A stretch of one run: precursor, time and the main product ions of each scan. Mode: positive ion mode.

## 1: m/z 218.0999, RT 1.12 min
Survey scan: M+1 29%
145.080:100 / 118.068:15 / 157.082:7 / 57.072:4 / 91.057:4 / 128.056:4 / 144.087:4 / 147.063:4 / 218.102:4 / 41.039:2 /
43.054:2 / 43.920:2 / 46.029:2 / 58.996:2

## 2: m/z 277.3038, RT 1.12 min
274.284:100 / 256.272:11 / 106.089:7 / 88.081:6 / 70.067:3 / 230.252:2 / 57.071:2 / 102.090:1

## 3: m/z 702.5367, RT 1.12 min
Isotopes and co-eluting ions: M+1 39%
184.081:100 / 702.532:57 / 561.519:16 / 86.096:2 / 426.412:2 / 547.488:2 / 125.005:1 / 135.956:1 / 148.125:1 / 153.050:1 /
156.842:1 / 157.022:1 / 162.871:1 / 166.065:1

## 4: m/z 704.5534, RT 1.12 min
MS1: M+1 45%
184.079:100 / 704.556:64

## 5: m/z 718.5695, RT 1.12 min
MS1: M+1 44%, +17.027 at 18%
184.079:100 / 718.573:71 / 704.556:10 / 577.534:2 / 86.099:1

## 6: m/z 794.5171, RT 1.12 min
718.576:100 / 184.081:98 / 653.568:18 / 577.540:3 / 86.100:2 / 179.215:2 / 185.080:2 / 298.291:2 / 540.800:2 / 611.464:2 /
652.573:2 / 734.764:2 / 735.538:2 / 792.111:2

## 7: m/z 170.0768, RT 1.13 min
170.077:100 / 143.065:42 / 93.058:21 / 153.053:18 / 92.049:14 / 89.039:11 / 116.056:11 / 69.059:7 / 82.050:7 / 107.058:7 /
128.061:7 / 155.096:7 / 42.037:4 / 43.003:4

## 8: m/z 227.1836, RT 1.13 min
114.095:100 / 96.082:92 / 69.069:75 / 227.187:63 / 79.056:47 / 97.070:35 / 100.115:35 / 81.074:23 / 83.053:23 / 113.112:23 /
135.115:23 / 175.834:23 / 206.097:23 / 41.041:12

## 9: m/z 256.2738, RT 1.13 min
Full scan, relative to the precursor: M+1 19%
89.062:100 / 45.035:80 / 133.090:11 / 57.070:5 / 60.081:5 / 88.082:5 / 43.018:3 / 44.053:3 / 44.902:3 / 45.982:3 /
47.020:3 / 52.955:3 / 81.073:3 / 85.105:3

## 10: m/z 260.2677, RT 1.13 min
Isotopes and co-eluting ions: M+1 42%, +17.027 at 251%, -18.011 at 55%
260.270:100 / 88.079:25 / 70.068:19 / 86.098:19 / 146.066:19 / 226.104:19 / 227.115:19 / 242.139:19 / 44.051:13 / 55.059:13 /
71.084:13 / 81.072:13 / 97.069:13 / 107.089:13

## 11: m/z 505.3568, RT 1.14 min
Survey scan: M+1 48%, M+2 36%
130.087:100 / 376.282:26 / 65.970:17 / 70.067:17 / 78.089:17 / 107.087:17 / 120.033:17 / 147.071:17 / 259.065:17 / 292.876:17 /
345.088:17 / 390.911:17 / 446.033:17 / 159.055:9

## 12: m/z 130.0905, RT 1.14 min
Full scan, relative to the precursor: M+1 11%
70.067:100 / 77.041:2 / 103.057:2 / 68.051:1

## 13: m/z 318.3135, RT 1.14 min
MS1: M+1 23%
256.272:100 / 318.313:78 / 88.078:15 / 300.299:14 / 70.068:12 / 102.094:10 / 57.070:8 / 132.105:3 / 282.271:3 / 71.088:2 /
45.033:2 / 85.104:2 / 114.077:2 / 212.249:2

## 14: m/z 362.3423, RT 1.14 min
256.274:100 / 318.313:49 / 300.304:33 / 136.067:15 / 57.074:10 / 123.056:10 / 344.318:10 / 40.039:5 / 64.934:5 / 90.091:5 /
102.096:5 / 129.026:5 / 139.012:5 / 139.176:5

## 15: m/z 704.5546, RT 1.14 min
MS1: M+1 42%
184.079:100 / 704.552:67

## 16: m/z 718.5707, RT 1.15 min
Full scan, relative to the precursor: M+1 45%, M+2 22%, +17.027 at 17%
184.079:100 / 718.572:75 / 704.555:14 / 86.098:2 / 577.537:2

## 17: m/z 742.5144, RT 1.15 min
718.572:100 / 184.077:69 / 601.551:38 / 577.543:5 / 683.435:5 / 600.531:3 / 86.099:2 / 125.002:2 / 185.089:2 / 370.695:2 /
558.117:2 / 599.502:2 / 707.599:2

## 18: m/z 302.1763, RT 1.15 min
171.099:100 / 285.147:37 / 70.068:24 / 88.079:24 / 89.067:24 / 94.907:24 / 105.079:24 / 106.090:24 / 111.121:24 / 116.082:24 /
118.063:24 / 130.072:24 / 147.086:24 / 168.094:24

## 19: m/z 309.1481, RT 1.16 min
193.111:100 / 117.039:76 / 59.049:30 / 122.079:29 / 175.100:27 / 123.086:21 / 279.153:21 / 101.060:16 / 219.130:16 / 43.018:11 /
81.045:11 / 83.055:11 / 95.048:11 / 149.091:11

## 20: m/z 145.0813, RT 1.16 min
62.930:100 / 118.067:80 / 145.084:30 / 91.060:18 / 128.057:18 / 57.071:12 / 103.963:12 / 131.969:12 / 41.044:6 / 43.019:6 /
44.052:6 / 53.915:6 / 54.948:6 / 55.890:6

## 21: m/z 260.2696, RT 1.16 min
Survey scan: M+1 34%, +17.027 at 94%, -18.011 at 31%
242.259:100 / 70.067:51 / 88.079:51 / 242.139:38 / 86.103:25 / 96.933:25 / 106.093:25 / 112.120:25 / 143.120:25 / 227.117:25 /
75.059:13 / 101.059:13 / 109.059:13 / 111.084:13

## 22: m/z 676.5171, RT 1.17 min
184.075:100 / 535.501:28 / 66.945:11 / 73.943:11 / 313.795:11 / 443.901:11 / 193.222:6 / 195.982:6 / 225.110:6 / 229.183:6 /
235.099:6 / 236.022:6 / 236.247:6 / 239.117:6

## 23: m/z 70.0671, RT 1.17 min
70.069:100 / 42.037:50 / 41.535:25 / 42.203:25 / 43.058:25 / 43.471:25 / 44.520:25 / 46.120:25 / 50.459:25 / 50.853:25 /
51.255:25 / 53.021:25 / 55.775:25 / 56.121:25

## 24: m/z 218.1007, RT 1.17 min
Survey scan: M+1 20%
145.080:100 / 118.067:7 / 147.060:6 / 128.055:4 / 87.026:2 / 91.058:2 / 95.089:2 / 114.129:2 / 43.055:1 / 55.055:1 /
62.064:1 / 65.037:1 / 67.030:1 / 74.028:1

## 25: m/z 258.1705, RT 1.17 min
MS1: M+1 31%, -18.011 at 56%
70.066:100 / 144.085:42 / 145.077:18 / 115.087:9 / 118.069:9 / 55.901:4 / 57.073:4 / 76.075:4 / 83.040:4 / 85.055:4 /
91.054:4 / 96.042:4 / 101.945:4 / 104.108:4

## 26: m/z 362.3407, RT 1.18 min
300.305:100 / 261.029:45 / 344.333:45 / 130.025:30 / 132.106:30 / 146.121:30 / 242.108:30 / 260.197:30 / 273.102:30 / 113.064:15 /
118.991:15 / 125.014:15 / 136.068:15 / 141.076:15

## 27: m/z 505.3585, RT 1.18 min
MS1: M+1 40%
130.088:100 / 376.275:30 / 362.345:15 / 454.998:15 / 502.001:15 / 136.827:7 / 142.009:7 / 145.844:7 / 147.943:7 / 150.151:7 /
151.067:7 / 151.186:7 / 161.884:7 / 166.966:7

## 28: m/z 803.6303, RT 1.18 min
184.081:100 / 547.502:37 / 662.449:11 / 744.493:11 / 785.588:11 / 620.499:8 / 649.527:8 / 688.494:8 / 759.604:8 / 773.585:8 /
801.069:8 / 175.807:4 / 185.087:4 / 186.082:4

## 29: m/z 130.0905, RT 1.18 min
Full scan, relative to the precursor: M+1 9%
70.068:100 / 103.058:1 / 68.050:1 / 77.041:1

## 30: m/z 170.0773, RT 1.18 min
70.066:100 / 170.078:41 / 93.059:17 / 143.062:11 / 153.046:11 / 116.056:9 / 128.052:9 / 79.057:6 / 77.038:4 / 81.070:4 /
92.056:4 / 97.049:4 / 130.074:4 / 40.021:2

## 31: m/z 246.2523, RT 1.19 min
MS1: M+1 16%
246.254:100 / 88.080:61 / 228.237:44 / 106.089:29 / 55.055:22 / 57.072:22 / 70.068:22 / 43.058:14 / 58.994:14 / 76.023:14 /
86.992:14 / 102.093:14 / 136.068:14 / 174.078:14

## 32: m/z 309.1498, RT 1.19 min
193.114:100 / 59.049:50 / 117.046:50 / 122.073:50 / 123.086:50 / 228.245:50 / 246.254:50 / 70.936:25 / 73.987:25 / 81.049:25 /
102.089:25 / 109.109:25 / 121.089:25 / 152.112:25

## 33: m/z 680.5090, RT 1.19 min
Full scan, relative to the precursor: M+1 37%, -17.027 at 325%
663.469:100 / 98.987:67 / 584.812:67 / 607.434:67 / 42.923:33 / 49.904:33 / 72.903:33 / 104.078:33 / 143.889:33 / 181.953:33 /
183.018:33 / 184.077:33 / 191.896:33 / 240.196:33

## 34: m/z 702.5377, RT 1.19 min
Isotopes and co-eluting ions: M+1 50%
184.079:100 / 561.517:8 / 86.099:3 / 104.115:1 / 108.005:1 / 313.033:1 / 416.108:1 / 454.708:1 / 484.312:1 / 539.534:1 /
547.502:1 / 607.417:1

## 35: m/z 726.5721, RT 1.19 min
184.079:100 / 667.457:55 / 702.529:41 / 543.472:27 / 86.099:18 / 146.987:14 / 585.513:14 / 71.075:9 / 179.091:9 / 204.767:9 /
457.367:9 / 516.663:9 / 521.479:9 / 561.521:9

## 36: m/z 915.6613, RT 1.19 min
184.077:100 / 726.537:100 / 69.900:40 / 164.848:40 / 386.880:40 / 637.786:40 / 667.461:40 / 859.915:40 / 885.589:40 / 195.139:20 /
208.088:20 / 208.804:20 / 212.122:20 / 212.916:20

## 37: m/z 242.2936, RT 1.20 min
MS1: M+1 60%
57.071:100 / 91.058:100 / 142.161:100 / 154.039:100 / 169.083:100 / 100.072:50 / 101.056:50 / 105.925:50 / 108.032:50 / 110.066:50 /
112.068:50 / 112.965:50 / 113.118:50 / 115.092:50

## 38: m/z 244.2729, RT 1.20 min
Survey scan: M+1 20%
244.269:100 / 130.069:75 / 58.066:57 / 76.079:23 / 43.055:18 / 57.069:15 / 72.087:15 / 226.262:15 / 144.073:11 / 41.039:7 /
55.054:7 / 58.995:7 / 71.088:7 / 75.013:7

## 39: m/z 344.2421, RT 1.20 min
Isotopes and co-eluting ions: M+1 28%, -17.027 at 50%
89.062:100 / 45.035:32 / 133.088:29 / 98.986:20 / 177.122:6 / 327.083:5 / 70.068:2 / 87.049:2 / 95.085:2 / 107.032:2 /
110.912:2 / 153.076:2 / 159.080:2 / 175.007:2

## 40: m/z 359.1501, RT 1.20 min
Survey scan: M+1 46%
243.096:100 / 89.067:75 / 285.118:75 / 69.960:50 / 73.031:50 / 117.062:50 / 136.010:50 / 161.095:50 / 261.089:50 / 139.988:25 /
147.129:25 / 148.087:25 / 152.987:25 / 156.118:25

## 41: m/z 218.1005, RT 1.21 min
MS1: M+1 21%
145.080:100 / 118.067:10 / 147.057:5 / 91.056:3 / 128.056:3 / 157.083:1 / 58.998:1 / 95.088:1 / 130.071:1 / 86.992:1 /
88.079:1 / 117.060:1 / 144.083:1

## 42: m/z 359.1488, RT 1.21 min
243.096:100 / 117.059:78 / 145.077:62 / 45.034:47 / 285.114:47 / 288.121:47 / 73.031:31 / 99.047:31 / 157.080:31 / 176.083:31 /
203.097:31 / 248.939:31 / 269.116:31 / 342.128:31

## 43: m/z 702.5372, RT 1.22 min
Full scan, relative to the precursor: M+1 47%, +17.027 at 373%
184.079:100 / 702.538:48 / 561.515:9 / 692.550:4 / 125.003:2 / 86.097:2 / 547.494:1 / 700.372:1

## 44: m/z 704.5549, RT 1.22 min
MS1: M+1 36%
184.081:100 / 704.551:70

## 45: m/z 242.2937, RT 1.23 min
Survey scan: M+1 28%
242.294:100 / 43.058:23 / 45.034:23 / 46.066:23 / 57.077:23 / 71.089:23 / 197.850:23 / 71.902:12 / 72.969:12 / 89.005:12 /
91.048:12 / 91.938:12 / 93.076:12 / 95.092:12

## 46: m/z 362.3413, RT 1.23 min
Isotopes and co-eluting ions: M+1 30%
362.341:100 / 300.301:58 / 79.897:16 / 86.101:16 / 89.066:16 / 133.088:16 / 227.181:16 / 316.175:16 / 321.379:16 / 130.140:8 /
132.832:8 / 134.920:8 / 135.826:8 / 136.065:8

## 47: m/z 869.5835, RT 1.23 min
184.081:100 / 728.601:80 / 678.538:48 / 42.938:32 / 46.035:32 / 91.104:32 / 185.820:32 / 211.214:32 / 213.241:32 / 233.806:32 /
252.169:32 / 290.191:32 / 336.740:32 / 343.315:32

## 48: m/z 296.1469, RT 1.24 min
164.096:100 / 150.079:18 / 87.045:9 / 149.027:7 / 59.051:4 / 296.149:3 / 136.070:2 / 57.033:2 / 69.035:2 / 81.074:2 /
89.062:2 / 115.041:2 / 41.039:1 / 45.032:1

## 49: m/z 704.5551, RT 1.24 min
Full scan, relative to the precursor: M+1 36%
184.081:100 / 704.551:72 / 86.097:1

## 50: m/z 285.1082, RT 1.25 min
214.106:100 / 242.104:56 / 285.107:56 / 268.190:34 / 69.036:23 / 91.056:23 / 93.073:23 / 149.099:23 / 159.091:23 / 186.110:23 /
267.084:23 / 107.089:11 / 111.042:11 / 121.064:11

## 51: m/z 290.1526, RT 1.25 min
242.259:100 / 88.075:15 / 74.062:14 / 228.241:13 / 56.050:13 / 122.085:13 / 272.265:11 / 57.071:7 / 118.092:7 / 58.067:5 /
71.089:5 / 106.089:5 / 41.041:4 / 43.058:4

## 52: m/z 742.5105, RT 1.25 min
601.547:100 / 184.077:84 / 242.259:18 / 86.100:13 / 683.438:13 / 290.272:9 / 60.082:6 / 82.875:6 / 162.962:6 / 217.931:6 /
467.908:6 / 549.683:6 / 561.948:6 / 599.512:6

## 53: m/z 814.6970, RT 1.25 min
184.081:100 / 601.561:27 / 673.550:21 / 742.555:21 / 62.947:11 / 117.907:11 / 185.083:11 / 186.083:11 / 215.839:11 / 260.215:11 /
333.340:11 / 359.444:11 / 411.309:11 / 747.596:11

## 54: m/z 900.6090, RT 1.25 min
900.609:100 / 814.668:82 / 601.554:49 / 882.624:49 / 104.088:33 / 180.155:33 / 184.085:33 / 243.821:33 / 253.125:33 / 405.951:33 /
517.566:33 / 600.534:33 / 625.541:33 / 710.289:33

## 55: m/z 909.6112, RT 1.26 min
184.075:100 / 185.083:15 / 303.302:15 / 796.372:15 / 872.731:15 / 906.875:15 / 200.880:8 / 202.763:8 / 205.828:8 / 220.971:8 /
222.100:8 / 225.108:8 / 324.242:8 / 330.357:8

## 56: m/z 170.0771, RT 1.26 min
170.077:100 / 143.065:52 / 153.048:44 / 116.051:32 / 93.059:19 / 92.052:9 / 128.049:6 / 142.058:6 / 65.039:4 / 89.043:3 /
43.019:2 / 44.052:2 / 66.052:2 / 72.083:2

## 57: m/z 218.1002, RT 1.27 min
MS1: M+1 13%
145.080:100 / 147.057:18 / 118.069:9 / 157.078:6 / 146.064:4 / 130.068:3 / 91.054:2 / 128.053:2 / 173.074:2 / 86.989:2 /
74.024:1 / 55.054:1 / 41.041:1 / 58.995:1

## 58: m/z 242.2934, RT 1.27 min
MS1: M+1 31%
242.295:100 / 46.067:16 / 57.069:16 / 71.088:16 / 75.046:16 / 85.103:16 / 123.080:16 / 148.121:16 / 50.034:8 / 55.021:8 /
56.051:8 / 58.985:8 / 84.010:8 / 87.046:8

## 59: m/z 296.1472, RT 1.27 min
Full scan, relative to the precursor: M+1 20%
164.098:100 / 150.081:21 / 59.050:7 / 149.029:7 / 296.149:7 / 87.046:5 / 89.061:5 / 101.063:5 / 57.070:3 / 69.035:3 /
85.032:3 / 99.045:3 / 107.090:3 / 135.053:3

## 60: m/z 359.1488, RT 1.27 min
243.096:100 / 117.062:50 / 285.105:50 / 359.151:38 / 71.049:25 / 73.031:25 / 99.046:25 / 164.095:25 / 240.110:25 / 344.843:25 /
346.212:25 / 130.053:13 / 133.139:13 / 137.048:13

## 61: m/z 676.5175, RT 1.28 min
184.079:100 / 535.492:24 / 273.900:10 / 285.105:10 / 158.093:5 / 159.027:5 / 160.986:5 / 161.800:5 / 163.825:5 / 176.789:5 /
183.914:5 / 186.054:5 / 192.214:5 / 204.215:5

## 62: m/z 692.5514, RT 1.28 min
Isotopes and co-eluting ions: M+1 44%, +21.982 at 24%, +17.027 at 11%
184.079:100 / 692.547:52 / 551.517:3 / 86.100:2 / 125.005:2 / 60.087:1 / 185.082:1 / 186.085:1 / 315.256:1 / 333.812:1 /
378.819:1 / 437.218:1 / 450.318:1 / 535.492:1

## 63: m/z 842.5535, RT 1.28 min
701.582:100 / 692.562:39 / 184.077:37 / 104.940:7 / 203.190:7 / 415.353:7 / 464.864:7 / 699.402:7 / 779.567:7 / 188.823:4 /
188.949:4 / 193.881:4 / 194.165:4 / 195.906:4

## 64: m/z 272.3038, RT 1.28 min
58.068:100 / 104.074:94 / 57.070:93 / 75.028:71 / 71.088:38 / 43.057:31 / 62.062:23 / 85.104:23 / 254.260:23 / 44.048:15 /
88.078:15 / 100.084:15 / 121.104:15 / 145.080:15

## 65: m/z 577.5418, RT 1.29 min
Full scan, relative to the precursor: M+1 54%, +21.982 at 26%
577.536:100 / 109.102:9 / 239.244:9 / 71.087:7 / 81.072:7 / 95.088:7 / 135.121:7 / 265.261:7 / 69.074:5 / 85.103:5 /
113.097:5 / 116.972:5 / 123.120:5 / 125.135:5

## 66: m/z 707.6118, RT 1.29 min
184.079:100 / 185.084:23 / 186.081:6 / 86.098:2 / 125.006:1 / 187.085:1

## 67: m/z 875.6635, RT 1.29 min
707.569:100 / 184.079:61 / 185.084:15 / 820.587:12 / 270.256:6 / 482.880:6 / 732.571:6 / 754.594:6 / 857.619:6 / 186.087:3 /
190.769:3 / 192.216:3 / 195.246:3 / 213.870:3

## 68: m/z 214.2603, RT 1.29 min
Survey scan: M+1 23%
46.065:100 / 214.260:80 / 43.056:60 / 71.088:60 / 41.041:40 / 57.076:40 / 81.072:40 / 85.107:40 / 110.098:40 / 51.899:20 /
61.983:20 / 69.076:20 / 71.920:20 / 72.086:20

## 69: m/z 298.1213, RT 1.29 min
136.065:100 / 61.013:3 / 75.029:3 / 97.034:2 / 145.033:2 / 45.035:1 / 49.011:1 / 74.098:1 / 83.083:1 / 93.072:1 /
103.025:1 / 250.267:1 / 280.272:1

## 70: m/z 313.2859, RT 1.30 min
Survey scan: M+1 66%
136.064:100 / 91.057:48 / 71.087:29 / 81.073:19 / 95.088:19 / 149.026:19 / 54.040:10 / 57.074:10 / 61.013:10 / 67.060:10 /
68.951:10 / 72.906:10 / 90.069:10 / 97.081:10

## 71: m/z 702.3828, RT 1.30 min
184.079:100 / 561.502:5 / 86.096:3 / 700.372:1

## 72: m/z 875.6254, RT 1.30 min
702.527:100 / 184.081:80 / 820.591:24 / 561.519:16 / 662.971:16 / 765.520:16 / 857.615:16 / 185.082:8 / 186.213:8 / 191.132:8 /
192.036:8 / 195.134:8 / 203.837:8 / 215.827:8

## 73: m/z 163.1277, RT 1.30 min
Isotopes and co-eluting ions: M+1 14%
130.076:100 / 117.062:65 / 132.082:44 / 80.054:33 / 84.082:33 / 120.084:33 / 45.035:22 / 90.050:22 / 106.072:22 / 42.035:11 /
57.071:11 / 77.040:11 / 82.068:11 / 91.032:11

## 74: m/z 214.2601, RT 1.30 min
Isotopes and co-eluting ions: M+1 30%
46.065:100 / 214.261:100 / 43.054:75 / 57.076:50 / 71.087:50 / 41.038:25 / 47.039:25 / 59.062:25 / 67.024:25 / 85.061:25 /
89.868:25 / 93.054:25 / 97.107:25 / 99.046:25

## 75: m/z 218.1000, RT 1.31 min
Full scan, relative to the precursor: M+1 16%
145.079:100 / 147.058:26 / 118.068:13 / 130.069:6 / 157.079:6 / 173.077:5 / 146.062:5 / 128.053:3 / 43.054:2 / 70.067:2 /
88.078:2 / 91.055:2 / 55.057:2 / 58.997:2

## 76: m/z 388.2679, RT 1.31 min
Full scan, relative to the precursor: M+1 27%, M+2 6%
89.062:100 / 133.090:64 / 45.034:28 / 129.057:25 / 177.113:12 / 101.059:11 / 145.081:11 / 111.052:8 / 71.087:6 / 87.044:6 /
91.077:6 / 147.070:6 / 117.094:4 / 312.292:4

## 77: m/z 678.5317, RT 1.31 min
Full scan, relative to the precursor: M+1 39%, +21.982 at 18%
184.078:100 / 47.995:2 / 86.102:2 / 89.063:2 / 104.111:2 / 468.323:2 / 537.501:2 / 629.944:2 / 127.984:1 / 129.057:1 /
131.091:1 / 133.089:1 / 146.039:1 / 179.901:1

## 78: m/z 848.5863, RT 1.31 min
184.078:100 / 678.536:23 / 830.620:14 / 326.878:9 / 370.149:9 / 426.268:9 / 561.170:9 / 569.561:9 / 707.619:9 / 789.527:9 /
793.568:9 / 800.615:9 / 162.006:5 / 178.858:5

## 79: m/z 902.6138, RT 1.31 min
848.647:100 / 323.034:31 / 603.567:31 / 847.640:31 / 184.089:15 / 234.223:15 / 248.813:15 / 259.043:15 / 259.810:15 / 259.967:15 /
261.962:15 / 266.745:15 / 268.699:15 / 272.973:15

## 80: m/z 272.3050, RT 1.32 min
104.075:100 / 58.066:75 / 75.026:52 / 57.069:50 / 71.087:37 / 85.102:30 / 43.054:25 / 44.052:16 / 62.064:16 / 41.042:8 /
69.074:8 / 70.068:8 / 81.071:8 / 83.089:8

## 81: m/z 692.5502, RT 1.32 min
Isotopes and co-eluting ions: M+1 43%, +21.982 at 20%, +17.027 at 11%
184.078:100 / 692.544:52 / 551.534:2 / 125.003:2 / 86.099:2 / 185.084:1

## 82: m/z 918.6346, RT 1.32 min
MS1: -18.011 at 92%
918.638:100 / 184.074:81 / 692.541:76 / 118.987:14 / 193.176:14 / 231.838:14 / 252.235:14 / 306.736:14 / 335.903:14 / 538.802:14 /
633.469:14 / 863.590:14 / 254.864:7 / 259.032:7

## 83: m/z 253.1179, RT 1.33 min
253.119:100 / 69.047:38 / 157.078:34 / 81.048:17 / 145.077:17 / 101.063:12 / 123.045:12 / 137.069:12 / 141.060:12 / 185.080:12 /
196.069:12 / 197.072:12 / 209.081:12 / 236.094:12

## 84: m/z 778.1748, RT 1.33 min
184.077:100 / 637.539:4

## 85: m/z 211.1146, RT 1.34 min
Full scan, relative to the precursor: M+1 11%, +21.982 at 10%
98.063:100 / 86.062:87 / 70.064:68 / 114.057:47 / 68.051:21 / 194.075:11 / 58.065:9 / 134.066:9 / 59.051:7 / 152.069:7 /
184.091:7 / 43.019:5 / 43.927:5 / 60.059:5

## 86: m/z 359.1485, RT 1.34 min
243.098:100 / 285.104:65 / 117.059:49 / 73.031:23 / 99.050:17 / 172.095:17 / 43.018:11 / 70.067:11 / 71.055:11 / 72.081:11 /
143.085:11 / 144.072:11 / 156.074:11 / 177.021:11

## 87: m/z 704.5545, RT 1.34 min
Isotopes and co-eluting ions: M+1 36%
184.079:100 / 704.556:70

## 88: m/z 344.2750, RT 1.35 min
89.062:100 / 45.034:40 / 133.090:29 / 98.986:10 / 327.101:5 / 83.087:4 / 177.118:4 / 87.029:3 / 240.282:3 / 71.084:2 /
81.073:2 / 109.102:2 / 111.119:2 / 251.055:2

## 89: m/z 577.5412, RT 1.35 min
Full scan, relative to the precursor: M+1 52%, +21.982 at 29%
577.543:100 / 265.268:10 / 81.074:6 / 83.087:6 / 95.089:6 / 109.104:6 / 67.056:4 / 69.070:4 / 71.089:4 / 85.103:4 /
135.123:4 / 149.137:4 / 151.147:4 / 168.886:4

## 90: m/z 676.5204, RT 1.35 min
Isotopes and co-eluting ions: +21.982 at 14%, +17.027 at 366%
184.077:100 / 535.492:17 / 577.540:12 / 86.099:3 / 125.003:3 / 207.779:3 / 312.878:3 / 521.481:3 / 645.602:3 / 674.445:3 /
674.693:3 / 196.178:2 / 201.052:2 / 248.164:2

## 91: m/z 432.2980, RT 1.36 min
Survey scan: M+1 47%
89.062:100 / 133.093:61 / 45.034:37 / 87.046:19 / 177.114:19 / 184.079:14 / 62.074:9 / 99.047:9 / 108.888:9 / 119.088:9 /
130.071:9 / 147.871:9 / 221.136:9 / 234.242:9

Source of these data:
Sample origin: Homo sapiens
Instrument: ABI Sciex 6600 TripleTOF
Preparation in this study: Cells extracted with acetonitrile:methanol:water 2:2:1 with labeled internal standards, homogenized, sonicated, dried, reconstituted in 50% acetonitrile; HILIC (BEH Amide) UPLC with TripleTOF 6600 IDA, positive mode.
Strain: MCF-7
Material: breast cancer cells
Genotype: YEATS7 knockdown
This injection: sample source: MCF-7 cell
Data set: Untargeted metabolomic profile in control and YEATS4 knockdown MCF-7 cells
